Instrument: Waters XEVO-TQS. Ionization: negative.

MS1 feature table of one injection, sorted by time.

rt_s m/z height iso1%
386 147.051 3.9e6 -
386 232.775 2.4e6 -
386 154.670 2.1e6 -
386 146.539 2.0e6 -
386 202.942 1.5e6 -
386 498.759 1.4e6 -
386 498.631 1.3e6 -
386 147.244 1.3e6 -
386 154.990 1.2e6 -
386 203.070 9.4e5 -
389 255.438 4.0e6 -
389 146.795 1.9e6 -
389 283.926 1.6e6 -
389 237.001 1.5e6 -
389 128.165 1.3e6 -
389 498.503 1.2e6 -
391 61.707 5.3e6 -
391 282.902 4.6e6 -
391 173.044 2.7e6 -
391 255.566 1.9e6 -
391 146.731 1.6e6 -
391 196.860 1.6e6 -
391 217.923 1.2e6 -
391 166.130 1.2e6 -
391 116.448 1.2e6 -
391 256.270 9.0e5 -
391 194.812 8.9e5 -
391 150.509 8.4e5 -
394 61.771 6.6e6 -
394 172.532 2.4e6 -
394 173.236 1.6e6 -
394 194.491 1.3e6 -
394 135.911 1.2e6 -
396 62.219 5.1e6 -
396 61.515 3.7e6 -
396 449.917 3.4e6 -
396 62.283 2.9e6 -
396 478.339 2.8e6 -
396 172.852 2.2e6 -
396 118.945 2.1e6 -
396 197.116 1.5e6 -
396 136.040 1.0e6 -
399 450.237 3.3e6 -
399 255.502 3.1e6 -
399 146.859 2.9e6 -
399 478.147 2.6e6 -
399 477.955 2.5e6 -
399 172.596 2.4e6 -
399 478.595 2.1e6 -
399 173.108 2.0e6 -
399 449.661 2.0e6 -
399 478.467 1.9e6 -
402 62.155 5.3e6 -
402 172.916 2.8e6 -
402 118.753 1.4e6 -
402 216.386 1.0e6 -
402 165.874 8.7e5 -
404 62.027 6.1e6 -
404 154.926 2.1e6 -
404 283.606 2.0e6 -
404 155.054 1.3e6 -
404 136.872 1.2e6 -
404 125.988 9.4e5 -
407 172.660 2.4e6 -
410 195.004 1.5e6 -
410 137.064 1.2e6 -
410 125.604 1.2e6 -
410 123.875 1.2e6 -
410 194.876 1.1e6 -
412 214.658 4.9e6 -
412 232.583 2.4e6 -
412 265.233 1.8e6 -
412 197.180 1.8e6 -
415 114.400 1.2e7 -
415 175.285 9.4e6 -
415 115.424 8.6e6 -
415 192.891 6.6e6 -
415 192.955 6.6e6 -
415 192.763 6.5e6 -
415 193.147 6.5e6 -
415 193.083 6.5e6 -
415 230.791 6.3e6 -
415 115.680 6.1e6 -
415 131.238 6.1e6 -
415 231.175 5.8e6 -
415 115.744 5.6e6 -
415 192.827 5.4e6 -
415 384.944 5.4e6 -
415 192.571 5.4e6 -
415 174.389 5.3e6 -
415 309.021 5.2e6 -
415 368.556 5.1e6 -
415 384.880 5.1e6 -
415 384.688 4.9e6 -
415 308.957 4.8e6 -
415 384.816 4.6e6 -
415 368.428 4.6e6 -
415 384.752 4.5e6 -
415 95.128 4.3e6 -
415 385.136 4.3e6 -
415 384.623 4.2e6 -
415 94.680 4.2e6 -
415 175.413 4.0e6 -
415 368.684 4.0e6 -
415 385.072 3.9e6 -
415 384.495 3.9e6 -
415 192.635 3.9e6 -
415 116.320 3.9e6 -
415 308.765 3.8e6 -
415 94.488 3.7e6 -
415 309.085 3.7e6 -
415 214.722 3.4e6 -
415 253.518 3.1e6 -
415 269.074 3.1e6 -
415 268.946 2.8e6 -
415 269.010 2.7e6 -
415 253.774 2.7e6 -
415 254.094 2.6e6 -
415 308.829 2.6e6 -
415 384.303 2.5e6 -
415 176.053 2.4e6 -
415 174.325 2.3e6 -
415 175.861 2.2e6 -
415 175.733 2.2e6 -
415 253.582 2.1e6 -
415 268.370 2.1e6 -
415 175.925 2.1e6 -
415 308.573 2.1e6 -
415 230.407 1.9e6 -
415 196.796 1.8e6 -
415 175.477 1.7e6 -
415 292.889 1.6e6 -
415 170.868 1.6e6 -
415 264.977 1.5e6 -
415 218.051 1.3e6 -
415 232.839 1.1e6 -
417 384.367 4.0e6 -
417 268.498 3.9e6 -
417 94.552 3.9e6 -
417 268.882 3.6e6 -
417 384.559 3.6e6 -
417 175.797 3.5e6 -
417 130.470 2.9e6 -
417 95.256 2.8e6 -
417 196.988 2.6e6 -
417 309.149 2.6e6 -
417 292.761 2.1e6 -
417 254.158 2.1e6 -
417 308.701 2.1e6 -
417 94.424 1.9e6 -
417 293.145 1.8e6 -
417 232.327 1.5e6 -
417 390.449 1.3e6 -
420 457.023 6.8e6 -
420 456.831 6.1e6 -
420 456.575 5.8e6 -
420 457.279 5.7e6 -
420 214.786 5.7e6 -
420 214.914 5.3e6 -
420 457.215 4.8e6 -
420 456.511 4.7e6 -
420 116.256 4.6e6 -
420 231.303 4.5e6 -
420 94.936 4.3e6 -
420 308.893 3.8e6 -
420 214.466 3.6e6 -
420 308.637 3.0e6 -
420 264.721 2.7e6 -
420 293.017 2.0e6 -
420 217.987 1.9e6 -
420 457.407 1.9e6 -
420 265.105 1.6e6 -
420 293.209 1.4e6 -
420 197.308 1.2e6 -
420 217.923 1.0e6 -
420 218.115 9.9e5 -
423 71.311 1.1e7 -
423 252.365 9.8e6 -
423 231.047 9.1e6 -
423 231.111 8.2e6 -
423 231.239 8.0e6 -
423 230.983 7.8e6 -
423 116.000 7.8e6 -
423 130.982 7.6e6 -
423 130.918 7.1e6 -
423 131.174 6.8e6 -
423 230.855 6.8e6 -
423 70.479 6.6e6 -
423 230.599 6.6e6 -
423 193.019 6.4e6 -
423 130.726 6.4e6 -
423 94.808 6.3e6 -
423 230.663 6.3e6 -
423 368.620 6.2e6 -
423 116.128 6.0e6 -
423 270.674 6.0e6 -
423 116.064 6.0e6 -
423 253.390 5.9e6 -
423 131.046 5.9e6 -
423 131.110 5.8e6 -
